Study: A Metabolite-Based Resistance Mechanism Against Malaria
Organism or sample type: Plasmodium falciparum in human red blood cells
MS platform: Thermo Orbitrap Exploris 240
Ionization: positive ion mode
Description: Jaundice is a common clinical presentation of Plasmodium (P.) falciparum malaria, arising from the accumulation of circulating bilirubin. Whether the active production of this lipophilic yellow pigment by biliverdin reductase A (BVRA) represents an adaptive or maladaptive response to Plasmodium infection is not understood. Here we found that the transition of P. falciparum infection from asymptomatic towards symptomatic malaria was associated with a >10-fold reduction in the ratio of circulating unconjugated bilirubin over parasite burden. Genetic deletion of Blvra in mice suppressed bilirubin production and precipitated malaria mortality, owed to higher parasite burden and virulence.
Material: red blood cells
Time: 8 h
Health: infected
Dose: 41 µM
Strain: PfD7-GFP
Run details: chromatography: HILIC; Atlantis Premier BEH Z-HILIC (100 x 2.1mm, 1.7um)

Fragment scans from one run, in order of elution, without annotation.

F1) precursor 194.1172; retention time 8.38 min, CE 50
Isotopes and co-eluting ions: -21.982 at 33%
msms = [(49.4163, 24), (55.7733, 23), (72.6889, 24), (81.5095, 28), (84.5638, 22), (107.0488, 28), (107.2711, 27), (135.0444, 100), (158.3652, 28), (194.1190, 42)]

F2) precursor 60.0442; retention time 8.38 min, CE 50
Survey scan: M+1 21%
msms = [(42.0337, 2), (42.9145, 2), (43.0178, 36), (47.7929, 1), (50.7850, 1), (60.0443, 100)]

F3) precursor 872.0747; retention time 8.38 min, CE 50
msms = [(103.8188, 98), (183.9939, 100)]

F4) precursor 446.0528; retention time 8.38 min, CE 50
msms = [(50.8254, 80), (55.0957, 72), (77.6863, 83), (77.8808, 81), (90.6444, 80), (113.5054, 98), (231.9154, 79), (398.4978, 100)]

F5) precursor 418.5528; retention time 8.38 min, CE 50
msms = [(52.8924, 100), (158.0257, 91), (337.5060, 96)]

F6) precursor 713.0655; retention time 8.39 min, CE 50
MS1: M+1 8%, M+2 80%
msms = [(90.5387, 60), (107.7481, 77), (152.5389, 65), (258.9857, 69), (285.0464, 100)]

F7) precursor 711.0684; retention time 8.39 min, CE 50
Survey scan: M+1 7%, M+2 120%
msms = [(77.2702, 86), (80.8679, 75), (81.4765, 87), (87.5106, 75), (98.5805, 100), (299.8067, 99)]

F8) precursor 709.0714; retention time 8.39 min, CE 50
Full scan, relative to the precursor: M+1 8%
msms = [(106.4290, 100), (180.8962, 96), (244.7557, 95), (315.5347, 98), (541.2411, 92)]

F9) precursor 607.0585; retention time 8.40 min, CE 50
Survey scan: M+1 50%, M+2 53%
msms = [(88.2752, 100), (94.7802, 83), (98.8413, 87), (141.9551, 77)]

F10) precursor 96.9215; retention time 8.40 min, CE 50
msms = [(60.2197, 100), (94.5545, 89)]

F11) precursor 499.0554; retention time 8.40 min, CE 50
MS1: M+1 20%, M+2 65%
msms = [(53.2721, 100), (56.8707, 83), (56.8830, 84), (155.5868, 88), (277.0584, 94), (389.6069, 92)]

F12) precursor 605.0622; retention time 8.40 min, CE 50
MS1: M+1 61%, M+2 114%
msms = [(81.6070, 85), (82.6166, 87), (87.8408, 100), (95.1039, 87), (443.4313, 85)]

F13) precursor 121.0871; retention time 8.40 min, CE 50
msms = [(42.3056, 25), (66.5225, 23), (72.0231, 23), (74.0783, 100), (76.1322, 20), (107.4110, 22), (121.0877, 37)]

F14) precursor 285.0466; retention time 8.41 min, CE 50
msms = [(72.9776, 100), (74.2364, 79), (133.2392, 88), (172.4415, 80), (228.4281, 83)]

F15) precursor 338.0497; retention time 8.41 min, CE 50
msms = [(56.4834, 90), (60.6497, 89), (67.8256, 79), (145.3883, 97), (161.5232, 88), (195.4715, 76), (314.9637, 100)]

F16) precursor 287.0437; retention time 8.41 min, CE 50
msms = [(50.1220, 59), (59.4075, 59), (111.6099, 62), (121.6880, 64), (172.6598, 60), (180.0820, 100), (218.3052, 59), (224.2040, 78)]

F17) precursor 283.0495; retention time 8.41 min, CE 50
msms = [(55.2507, 87), (82.7283, 84), (96.8728, 94), (140.3363, 93), (172.4788, 89), (199.8439, 84), (263.6637, 100)]

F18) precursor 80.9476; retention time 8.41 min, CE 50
msms = [(40.1378, 2), (71.0152, 3), (73.9883, 2), (80.9478, 100)]

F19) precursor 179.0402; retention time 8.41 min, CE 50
msms = [(52.0078, 100), (59.9364, 87), (173.8778, 86), (177.1160, 95)]

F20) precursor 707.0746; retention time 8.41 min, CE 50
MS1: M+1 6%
msms = [(92.0244, 87), (118.9399, 91), (138.0646, 90), (152.9192, 93), (154.1351, 94), (161.1982, 89), (178.9968, 89), (197.0941, 96), (209.7599, 94), (226.9303, 93), (229.1605, 100), (232.0312, 89), (238.0833, 92), (243.0908, 86), (399.6551, 91), (455.9720, 93), (486.9508, 95), (500.8243, 96), (616.5209, 91), (674.5880, 94), (676.0374, 98), (680.2919, 96)]

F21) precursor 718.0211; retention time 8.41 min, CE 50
msms = [(97.4371, 88), (108.6695, 76), (169.8757, 92), (228.4177, 100), (238.8889, 74), (252.0352, 81)]

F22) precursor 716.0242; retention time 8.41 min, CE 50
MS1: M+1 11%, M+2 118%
msms = [(87.7842, 89), (111.6584, 80), (114.1258, 76), (143.1730, 82), (224.3445, 81), (613.0774, 100)]

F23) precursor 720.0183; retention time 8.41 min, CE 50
msms = [(80.9477, 100), (160.8115, 90), (179.9510, 88), (306.8160, 93)]

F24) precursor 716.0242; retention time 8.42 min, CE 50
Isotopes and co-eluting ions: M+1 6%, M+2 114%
msms = [(95.6402, 100), (239.7249, 96)]

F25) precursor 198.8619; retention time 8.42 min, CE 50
msms = [(74.0965, 16), (80.9478, 100), (82.9449, 45)]

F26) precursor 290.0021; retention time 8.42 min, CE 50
msms = [(64.7294, 100), (87.6043, 89), (158.6220, 80), (176.3497, 81), (239.5601, 79)]

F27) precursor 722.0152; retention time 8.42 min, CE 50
msms = [(86.0322, 80), (110.8917, 100), (345.1797, 84), (441.2220, 94), (580.8881, 90)]

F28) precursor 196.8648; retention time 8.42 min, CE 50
msms = [(48.1834, 4), (67.5955, 4), (69.6869, 4), (80.9478, 100), (99.5644, 4), (132.0392, 4), (175.4317, 4)]

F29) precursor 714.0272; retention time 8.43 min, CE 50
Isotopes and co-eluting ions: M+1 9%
msms = [(221.9650, 100), (299.6652, 100), (632.7539, 83)]

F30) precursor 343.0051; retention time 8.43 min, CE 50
msms = [(73.5478, 99), (76.6322, 96), (82.8945, 91), (115.5050, 100), (134.9742, 92)]
